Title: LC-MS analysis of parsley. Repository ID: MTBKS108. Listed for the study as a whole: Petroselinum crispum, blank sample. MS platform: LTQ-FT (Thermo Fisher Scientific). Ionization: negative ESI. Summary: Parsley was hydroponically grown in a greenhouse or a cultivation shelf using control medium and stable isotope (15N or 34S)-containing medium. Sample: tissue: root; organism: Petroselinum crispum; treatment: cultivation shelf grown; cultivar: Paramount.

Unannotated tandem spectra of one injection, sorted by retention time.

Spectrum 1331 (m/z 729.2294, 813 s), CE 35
**main peaks (over 15%)** 586.4968	667.4350	712.1693
**other peaks (up to 15%)** 256.0342	500.3914	670.0461

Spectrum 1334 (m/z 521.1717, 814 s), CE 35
**main peaks (over 15%)** 321.0338

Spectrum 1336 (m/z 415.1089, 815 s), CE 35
**main peaks (over 15%)** 327.1370	371.2738	397.1342
**other peaks (up to 15%)** 186.9771	295.1165	379.0111

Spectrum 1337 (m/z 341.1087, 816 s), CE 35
**main peaks (over 15%)** 113.0026	118.9010	143.0000	160.9748	178.9104
**other peaks (up to 15%)** 100.9610	130.9653	148.9737	280.8262

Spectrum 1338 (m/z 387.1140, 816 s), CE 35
**main peaks (over 15%)** 342.1526
**other peaks (up to 15%)** 341.2814

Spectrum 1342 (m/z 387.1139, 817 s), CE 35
**main peaks (over 15%)** 342.1299
**other peaks (up to 15%)** 341.2085

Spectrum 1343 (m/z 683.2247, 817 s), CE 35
**main peaks (over 15%)** 341.1532

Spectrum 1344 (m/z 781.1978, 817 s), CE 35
**main peaks (over 15%)** 439.1561	478.8333
**other peaks (up to 15%)** 274.2956	599.2767	619.1526	717.3477	734.7060	763.1376

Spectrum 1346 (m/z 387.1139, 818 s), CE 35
**main peaks (over 15%)** 342.1774
**other peaks (up to 15%)** 341.2599

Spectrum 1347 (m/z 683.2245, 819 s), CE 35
**main peaks (over 15%)** 341.1182

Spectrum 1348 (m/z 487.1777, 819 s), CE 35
**main peaks (over 15%)** 145.0021	341.2184

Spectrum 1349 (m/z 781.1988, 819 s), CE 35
**main peaks (over 15%)** 438.7978	439.4385	557.0972	601.2521	629.4315	635.4599	648.3234	705.2731	749.4257
**other peaks (up to 15%)** 276.1741	327.3734	530.3754	665.2283	675.5635	702.1364	708.8243	734.3950	763.4465
